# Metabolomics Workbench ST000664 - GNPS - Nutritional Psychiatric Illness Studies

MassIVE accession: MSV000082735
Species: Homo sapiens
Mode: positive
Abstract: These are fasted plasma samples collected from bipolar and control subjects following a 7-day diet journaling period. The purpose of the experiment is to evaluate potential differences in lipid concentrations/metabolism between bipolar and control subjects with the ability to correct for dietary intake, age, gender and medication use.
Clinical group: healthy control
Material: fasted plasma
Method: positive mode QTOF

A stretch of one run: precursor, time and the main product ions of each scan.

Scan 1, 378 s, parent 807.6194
86.098 | 32; 125.000 | 73; 184.073 | 999; 185.076 | 415; 496.337 | 21; 497.340 | 24; 624.504 | 21; 804.980 | 161

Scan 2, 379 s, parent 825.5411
184.074 | 222; 478.324 | 123; 766.574 | 72; 767.578 | 565; 782.577 | 157; 783.595 | 60; 784.550 | 45; 806.549 | 77; 806.569 | 49; 825.547 | 999

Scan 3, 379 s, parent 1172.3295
184.072 | 109; 758.565 | 330; 780.558 | 456; 782.570 | 999; 783.556 | 90; 804.550 | 887; 804.599 | 67; 805.564 | 80; 806.579 | 215; 1172.336 | 856

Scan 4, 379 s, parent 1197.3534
184.074 | 92; 782.566 | 667; 783.574 | 245; 804.547 | 289; 805.553 | 251; 806.563 | 999; 807.566 | 198; 828.544 | 173; 829.555 | 146; 830.561 | 52

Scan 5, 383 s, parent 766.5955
184.073 | 338; 580.546 | 10; 581.537 | 50; 624.502 | 15; 625.507 | 116; 758.566 | 999

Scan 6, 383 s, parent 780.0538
184.073 | 465; 185.076 | 68; 575.502 | 14; 597.481 | 57; 721.472 | 83; 758.566 | 710; 759.569 | 999; 760.572 | 510; 761.580 | 16

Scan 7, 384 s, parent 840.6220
184.073 | 123; 655.563 | 33; 782.566 | 999; 840.615 | 174

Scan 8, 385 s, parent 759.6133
86.098 | 48; 125.000 | 113; 184.073 | 999; 184.850 | 49; 184.963 | 66; 185.076 | 405; 496.339 | 32; 497.342 | 56; 576.504 | 33; 757.137 | 227

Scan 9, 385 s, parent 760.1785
86.098 | 28; 125.000 | 60; 184.073 | 999; 185.077 | 357; 186.078 | 83; 497.344 | 12; 757.125 | 29; 758.135 | 29

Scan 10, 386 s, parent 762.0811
86.097 | 21; 125.000 | 41; 184.074 | 999; 185.077 | 397; 186.078 | 315; 187.079 | 47; 759.135 | 31; 760.560 | 34

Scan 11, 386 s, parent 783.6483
86.098 | 33; 125.000 | 71; 184.073 | 999; 185.076 | 428; 496.340 | 22; 497.343 | 25; 527.332 | 15; 781.061 | 133

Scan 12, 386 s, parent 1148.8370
184.073 | 87; 597.483 | 35; 721.476 | 74; 722.480 | 29; 758.566 | 999; 759.571 | 259; 780.550 | 739; 781.554 | 362; 782.567 | 202; 1148.839 | 282

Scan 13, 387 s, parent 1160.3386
184.073 | 83; 721.472 | 72; 745.479 | 35; 758.566 | 609; 759.566 | 65; 780.546 | 999; 781.549 | 158; 782.563 | 300; 804.549 | 416; 1160.337 | 378

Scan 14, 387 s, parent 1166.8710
184.073 | 76; 758.568 | 999; 759.571 | 473; 760.574 | 21; 782.567 | 481; 783.571 | 246; 784.581 | 20

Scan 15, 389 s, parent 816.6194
184.073 | 141; 758.564 | 999; 808.581 | 11; 816.615 | 149

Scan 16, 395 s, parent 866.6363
184.073 | 103; 808.581 | 999; 866.634 | 162

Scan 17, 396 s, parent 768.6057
184.073 | 483; 579.533 | 630; 625.516 | 87; 626.521 | 124; 627.522 | 999; 709.475 | 73; 758.568 | 114; 759.572 | 220; 760.575 | 200; 761.579 | 87

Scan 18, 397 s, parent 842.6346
184.073 | 119; 784.581 | 999; 842.633 | 143

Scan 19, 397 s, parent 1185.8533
758.560 | 290; 767.576 | 170; 780.555 | 310; 782.568 | 227; 784.583 | 699; 785.582 | 347; 806.563 | 692; 807.566 | 299; 808.572 | 253; 1185.845 | 999

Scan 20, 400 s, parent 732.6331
86.097 | 14; 125.000 | 31; 184.073 | 999; 185.076 | 240; 714.598 | 61; 730.251 | 24

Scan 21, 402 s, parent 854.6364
184.073 | 107; 796.584 | 999; 854.635 | 213

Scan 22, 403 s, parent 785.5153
86.098 | 23; 125.000 | 59; 184.073 | 999; 185.077 | 394; 497.342 | 19; 783.065 | 128

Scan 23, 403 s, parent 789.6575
184.073 | 361; 185.076 | 17; 605.485 | 17; 606.487 | 57; 729.469 | 20; 730.482 | 285; 731.601 | 999; 772.583 | 82; 784.577 | 59; 785.585 | 17

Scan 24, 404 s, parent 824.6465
184.073 | 158; 766.570 | 999

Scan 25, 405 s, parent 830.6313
184.073 | 120; 647.496 | 72; 771.486 | 80; 772.581 | 999

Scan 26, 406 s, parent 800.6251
184.073 | 173; 742.574 | 999; 772.586 | 19; 773.590 | 21; 800.614 | 322

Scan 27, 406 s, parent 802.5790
184.073 | 235; 185.077 | 27; 743.468 | 13; 743.578 | 94; 744.582 | 999; 772.578 | 27; 784.583 | 13; 785.587 | 14; 794.558 | 43; 795.569 | 13

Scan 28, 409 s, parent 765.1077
184.074 | 732; 185.076 | 217; 186.077 | 234; 579.528 | 999; 580.533 | 748; 624.504 | 97; 705.463 | 159; 705.487 | 102; 706.490 | 217; 761.583 | 195

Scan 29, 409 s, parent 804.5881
184.074 | 146; 478.336 | 10; 605.554 | 12; 621.481 | 42; 745.479 | 37; 745.576 | 10; 746.584 | 139; 760.588 | 8; 784.579 | 9; 804.580 | 999

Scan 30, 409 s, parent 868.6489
184.073 | 106; 810.598 | 999; 868.646 | 187

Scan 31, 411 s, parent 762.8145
86.098 | 27; 125.000 | 57; 184.073 | 999; 185.076 | 538; 186.078 | 276; 385.274 | 17; 497.342 | 17; 498.346 | 16; 760.141 | 108

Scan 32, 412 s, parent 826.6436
184.073 | 141; 768.589 | 999; 826.642 | 186

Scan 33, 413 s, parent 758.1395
124.999 | 22; 184.073 | 999; 185.077 | 24; 739.600 | 14; 756.118 | 16

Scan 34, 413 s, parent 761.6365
86.098 | 40; 125.000 | 89; 184.073 | 999; 184.963 | 48; 185.076 | 398; 496.337 | 28; 497.342 | 38; 505.349 | 16; 578.518 | 26; 759.143 | 187

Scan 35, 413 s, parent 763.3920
125.000 | 31; 184.073 | 999; 185.076 | 400; 186.077 | 266; 187.081 | 36; 761.145 | 42; 761.588 | 45

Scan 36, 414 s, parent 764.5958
184.073 | 121; 185.076 | 51; 186.077 | 56; 187.079 | 14; 579.532 | 205; 623.538 | 10; 705.482 | 9; 760.580 | 6; 762.126 | 5; 764.593 | 999

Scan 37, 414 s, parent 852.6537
184.073 | 126; 794.606 | 999; 852.654 | 149

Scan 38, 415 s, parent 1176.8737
184.072 | 128; 758.565 | 99; 760.580 | 999; 761.586 | 296; 782.562 | 192; 783.573 | 112; 798.591 | 107; 832.586 | 90; 834.594 | 338; 1176.858 | 409

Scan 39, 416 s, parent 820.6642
184.074 | 759; 185.077 | 36; 761.582 | 123; 762.589 | 999; 787.606 | 26; 810.600 | 19; 811.605 | 45; 812.603 | 42; 817.985 | 23

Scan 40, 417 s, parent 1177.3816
760.586 | 999; 761.589 | 318; 782.565 | 296; 783.569 | 262; 784.585 | 173; 810.598 | 401; 832.584 | 155; 833.589 | 184; 834.602 | 397; 1177.366 | 360

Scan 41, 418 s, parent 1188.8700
760.584 | 750; 761.590 | 504; 770.596 | 238; 771.606 | 288; 772.596 | 282; 782.566 | 391; 786.596 | 268; 810.601 | 999; 811.598 | 357; 1188.864 | 812

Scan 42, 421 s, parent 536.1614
147.063 | 109; 221.082 | 106; 281.052 | 828; 299.061 | 155; 326.964 | 186; 341.024 | 162; 415.038 | 294; 503.109 | 376; 519.140 | 281; 536.166 | 999

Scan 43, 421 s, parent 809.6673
184.073 | 999; 604.536 | 50; 625.515 | 64; 626.518 | 222; 749.510 | 68; 750.508 | 342; 773.506 | 44; 786.597 | 309; 787.605 | 42; 791.642 | 38

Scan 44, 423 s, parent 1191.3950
184.073 | 66; 760.587 | 14; 786.598 | 999; 787.602 | 158; 788.606 | 28; 808.578 | 101; 809.582 | 92; 810.596 | 538; 811.599 | 66; 1191.381 | 70

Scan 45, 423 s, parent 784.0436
125.001 | 24; 184.073 | 999; 185.075 | 54; 600.503 | 21; 758.576 | 21; 760.577 | 26; 761.590 | 51; 762.595 | 59; 763.587 | 28; 784.055 | 20

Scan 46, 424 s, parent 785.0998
86.096 | 18; 124.999 | 31; 184.073 | 999; 185.076 | 64; 723.479 | 20; 750.509 | 24; 760.584 | 130; 761.580 | 114; 782.563 | 147; 783.568 | 109

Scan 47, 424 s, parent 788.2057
86.098 | 25; 125.000 | 53; 184.073 | 999; 185.076 | 298; 186.078 | 64; 525.372 | 10; 785.072 | 25; 786.075 | 26

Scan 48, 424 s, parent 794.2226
184.073 | 999; 652.538 | 27; 653.547 | 505; 760.582 | 433; 761.584 | 41; 784.584 | 78; 786.596 | 104; 787.599 | 29

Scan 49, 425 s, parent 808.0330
184.073 | 558; 185.077 | 59; 603.533 | 25; 625.515 | 84; 749.507 | 125; 786.598 | 805; 787.602 | 999; 788.606 | 391

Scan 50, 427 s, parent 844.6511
184.074 | 113; 786.597 | 999; 844.650 | 137

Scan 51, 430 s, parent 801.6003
184.073 | 999; 603.535 | 92; 743.576 | 211; 774.600 | 351; 775.609 | 176; 786.600 | 368; 787.598 | 136; 792.592 | 104; 794.599 | 187; 799.605 | 73

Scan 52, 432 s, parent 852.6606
184.074 | 102; 792.608 | 11; 794.600 | 999; 852.651 | 219

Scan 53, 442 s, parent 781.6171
184.074 | 17; 363.282 | 6; 579.533 | 12; 598.552 | 124; 639.569 | 6; 640.568 | 44; 722.543 | 252; 779.113 | 6; 781.614 | 999

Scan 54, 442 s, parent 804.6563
184.073 | 150; 386.275 | 14; 389.303 | 14; 419.310 | 10; 663.569 | 159; 746.603 | 999

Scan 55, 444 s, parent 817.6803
184.073 | 282; 758.525 | 33; 758.564 | 11; 759.570 | 114; 759.633 | 999; 799.660 | 14; 817.674 | 430

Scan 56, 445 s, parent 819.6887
184.074 | 271; 185.077 | 32; 579.534 | 27; 634.584 | 27; 636.542 | 56; 716.461 | 21; 759.496 | 122; 760.530 | 248; 760.622 | 33; 761.589 | 999

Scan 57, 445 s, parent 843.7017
184.074 | 197; 785.577 | 31; 785.650 | 999; 843.694 | 210

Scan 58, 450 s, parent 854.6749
184.074 | 106; 796.618 | 999; 854.669 | 150

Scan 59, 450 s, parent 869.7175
184.074 | 175; 810.603 | 26; 811.577 | 44; 811.663 | 999

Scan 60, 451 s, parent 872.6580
184.074 | 153; 185.077 | 9; 813.619 | 49; 814.624 | 701; 872.652 | 999

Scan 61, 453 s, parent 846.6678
184.073 | 108; 788.612 | 999; 846.661 | 184

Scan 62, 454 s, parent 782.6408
184.074 | 999; 262.254 | 195; 584.579 | 93; 599.500 | 108; 599.552 | 88; 602.585 | 375; 641.579 | 74; 723.492 | 160; 723.544 | 213; 764.635 | 954

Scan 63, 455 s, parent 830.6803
184.074 | 117; 772.619 | 999

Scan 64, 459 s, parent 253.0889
59.064 | 418; 88.938 | 27; 114.954 | 23; 116.969 | 636; 134.979 | 53; 152.990 | 23; 195.037 | 999; 253.091 | 108

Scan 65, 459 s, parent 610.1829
221.085 | 90; 266.999 | 73; 281.052 | 94; 311.258 | 66; 313.274 | 437; 337.275 | 362; 339.291 | 81; 355.071 | 485; 575.499 | 723; 610.184 | 999

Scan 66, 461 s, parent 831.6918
184.074 | 306; 772.615 | 11; 773.647 | 823; 831.692 | 999

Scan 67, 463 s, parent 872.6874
184.073 | 117; 253.089 | 14; 814.628 | 999

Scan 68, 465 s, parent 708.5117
439.212 | 24; 495.269 | 167; 551.332 | 190; 593.536 | 20; 607.392 | 342; 651.192 | 7; 663.450 | 597; 667.235 | 57; 706.292 | 9; 708.505 | 999

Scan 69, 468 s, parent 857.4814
116.966 | 19; 184.073 | 168; 195.036 | 432; 797.067 | 12; 797.629 | 11; 799.664 | 999; 857.474 | 865

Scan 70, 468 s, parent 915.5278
59.063 | 44; 195.037 | 125; 253.089 | 303; 721.503 | 999; 857.473 | 58; 912.660 | 14

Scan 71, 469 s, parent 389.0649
116.969 | 277; 134.978 | 39; 152.990 | 21; 195.037 | 999; 329.009 | 14; 371.054 | 196; 389.069 | 59

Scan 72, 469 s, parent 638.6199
337.277 | 69; 338.280 | 108; 339.283 | 160; 340.293 | 148; 341.296 | 113; 601.522 | 38; 602.526 | 28; 603.523 | 999; 621.300 | 24; 621.534 | 122

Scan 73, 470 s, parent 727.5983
59.063 | 153; 195.040 | 36; 629.537 | 20; 642.535 | 36; 669.482 | 30; 669.519 | 51; 686.427 | 229; 686.464 | 94; 725.233 | 116; 727.601 | 999

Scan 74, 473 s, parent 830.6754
184.074 | 159; 385.275 | 42; 446.342 | 22; 689.589 | 16; 772.619 | 999; 813.675 | 10; 825.626 | 14; 830.667 | 378

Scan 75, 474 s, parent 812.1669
184.073 | 999; 626.580 | 158; 652.600 | 190; 750.573 | 211; 751.580 | 124; 787.664 | 624; 788.667 | 569; 809.652 | 911; 810.650 | 578; 812.162 | 313

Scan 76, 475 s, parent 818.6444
184.074 | 146; 185.076 | 18; 633.579 | 12; 759.496 | 15; 759.532 | 50; 759.607 | 12; 760.582 | 999; 776.582 | 11; 810.659 | 26; 814.652 | 11

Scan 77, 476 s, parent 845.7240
184.074 | 184; 787.586 | 19; 787.667 | 999; 845.720 | 161

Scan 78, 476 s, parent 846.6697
184.073 | 183; 185.077 | 20; 787.564 | 14; 787.671 | 61; 788.664 | 999

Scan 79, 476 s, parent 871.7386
184.074 | 165; 811.669 | 10; 813.606 | 15; 813.683 | 999; 871.732 | 124

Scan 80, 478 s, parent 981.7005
184.073 | 144; 786.608 | 10; 787.669 | 999; 981.701 | 225

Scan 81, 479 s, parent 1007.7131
184.074 | 123; 813.684 | 999; 1007.711 | 219

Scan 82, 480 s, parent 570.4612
89.058 | 77; 133.083 | 68; 177.118 | 48; 369.340 | 96; 371.224 | 229; 371.238 | 96; 428.971 | 75; 535.473 | 63; 552.497 | 138; 570.458 | 999

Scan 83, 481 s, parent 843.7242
184.073 | 483; 617.506 | 139; 774.538 | 67; 785.592 | 999; 785.628 | 232; 785.669 | 178; 824.649 | 253; 835.655 | 116; 836.663 | 313; 843.721 | 774

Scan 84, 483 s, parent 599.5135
59.063 | 237; 102.069 | 8; 133.085 | 6; 313.276 | 20; 326.273 | 52; 564.506 | 113; 564.548 | 7; 590.857 | 20; 599.511 | 999

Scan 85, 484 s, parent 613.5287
265.253 | 10; 313.275 | 350; 314.279 | 354; 339.291 | 328; 340.295 | 408; 577.518 | 36; 578.523 | 999; 596.534 | 99

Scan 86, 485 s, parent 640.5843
266.259 | 19; 267.255 | 13; 339.292 | 242; 340.294 | 527; 341.297 | 362; 371.045 | 21; 604.544 | 41; 605.541 | 832; 623.551 | 94; 640.582 | 999

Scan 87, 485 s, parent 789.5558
116.968 | 21; 125.000 | 17; 184.074 | 999; 185.076 | 150; 186.077 | 34; 195.036 | 544; 771.660 | 27; 789.557 | 114

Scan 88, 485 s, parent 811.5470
184.074 | 392; 217.018 | 367; 262.254 | 38; 617.513 | 999; 628.590 | 94; 631.622 | 103; 752.582 | 276; 787.676 | 54; 793.675 | 364; 809.643 | 86

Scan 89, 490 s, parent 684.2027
207.031 | 22; 221.085 | 38; 266.999 | 21; 281.051 | 32; 341.019 | 157; 355.070 | 133; 359.029 | 21; 400.981 | 24; 429.090 | 272; 684.202 | 999

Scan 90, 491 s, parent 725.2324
59.063 | 135; 195.037 | 33; 427.010 | 96; 542.496 | 17; 603.037 | 92; 621.044 | 253; 643.527 | 276; 665.036 | 23; 666.471 | 56; 725.226 | 999

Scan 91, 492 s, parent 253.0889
59.063 | 444; 88.937 | 25; 114.952 | 31; 116.969 | 728; 134.979 | 62; 152.989 | 23; 195.037 | 999; 253.091 | 100

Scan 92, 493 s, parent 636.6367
59.063 | 141; 337.275 | 46; 339.287 | 45; 554.459 | 102; 554.483 | 65; 578.592 | 49; 601.518 | 142; 618.630 | 54; 619.405 | 20; 636.635 | 999

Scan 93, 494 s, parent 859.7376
184.073 | 146; 640.600 | 12; 764.596 | 16; 801.681 | 999; 823.655 | 13; 859.732 | 139

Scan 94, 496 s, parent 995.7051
184.073 | 122; 801.683 | 999; 876.657 | 16; 876.705 | 20; 959.588 | 11; 995.718 | 203

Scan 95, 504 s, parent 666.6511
59.062 | 66; 311.295 | 73; 339.282 | 15; 369.352 | 137; 630.612 | 15; 631.560 | 51; 648.559 | 15; 648.625 | 110; 649.543 | 18; 666.643 | 999

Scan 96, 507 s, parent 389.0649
116.968 | 276; 134.979 | 35; 152.989 | 14; 195.037 | 999; 329.007 | 12; 371.057 | 194; 389.067 | 49

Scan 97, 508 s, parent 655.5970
59.063 | 225; 318.310 | 28; 355.289 | 126; 356.284 | 56; 410.344 | 48; 550.495 | 194; 620.574 | 29; 637.626 | 162; 638.314 | 79; 655.594 | 999

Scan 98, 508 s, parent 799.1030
184.073 | 52; 217.018 | 546; 393.038 | 36; 411.047 | 999; 587.057 | 72; 605.073 | 342; 723.534 | 28; 760.584 | 28; 781.084 | 44; 799.104 | 215

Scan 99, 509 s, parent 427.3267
118.920 | 16; 162.946 | 82; 180.959 | 33; 222.022 | 49; 232.988 | 27; 264.268 | 106; 376.394 | 19; 418.321 | 203; 418.345 | 20; 427.329 | 999

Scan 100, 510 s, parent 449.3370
59.063 | 999; 195.037 | 221; 196.044 | 164; 197.044 | 452; 255.094 | 213; 272.975 | 165; 410.332 | 288; 419.332 | 154; 428.361 | 311; 449.343 | 864
